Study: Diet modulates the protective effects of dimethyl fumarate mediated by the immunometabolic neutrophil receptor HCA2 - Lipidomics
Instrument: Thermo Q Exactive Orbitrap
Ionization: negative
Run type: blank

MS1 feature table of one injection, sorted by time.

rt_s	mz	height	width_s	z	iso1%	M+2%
9	688.744	2.8e4	11	-	-	-
9	660.712	2.6e4	11	-	-	-
9	413.793	2.5e4	11	-	-	-
9	500.786	2.4e4	7	-	-	-
9	670.733	2.3e4	7	1	33	-
9	656.718	2.1e4	8	-	-	-
9	514.802	2.0e4	8	-	-	-
9	427.808	1.5e4	11	-	-	-
9	481.803	1.4e4	7	-	-	-
9	467.787	1.3e4	7	-	-	-
9	395.782	1.2e4	7	-	-	-
9	543.782	1.1e4	12	-	-	-
23	497.814	1.5e4	10	-	-	-
35	524.850	1.2e4	196	-	-	-
36	352.854	2.2e4	10	-	-	-
36	366.870	1.9e4	10	-	-	-
36	497.814	1.8e4	8	-	-	-
36	465.788	1.6e4	7	-	-	-
36	500.786	1.5e4	10	-	-	-
36	670.732	1.3e4	10	-	-	-
36	656.717	1.0e4	8	-	-	-
36	660.712	9.2e3	8	-	-	-
38	498.786	1.4e4	13	-	-	-
38	512.801	9.7e3	13	-	-	-
69	483.798	2.6e4	10	-	-	-
69	352.854	1.6e4	8	-	-	-
69	366.870	1.5e4	10	-	-	-
77	698.914	1.6e4	41	1	12	47
77	378.154	1.3e4	31	-	-	-
77	497.140	9.4e3	26	1	28	-
77	565.127	9.2e3	13	-	-	-
79	534.927	2.1e4	10	-	-	-
79	724.875	2.1e4	6	-	-	-
79	602.915	2.0e4	10	-	-	-
79	452.924	1.9e4	11	-	-	-
79	510.883	1.6e4	10	-	-	-
79	578.871	1.5e4	10	-	-	-
79	646.859	1.4e4	8	-	-	-
79	670.903	1.3e4	8	-	-	-
79	605.890	1.3e4	10	-	-	-
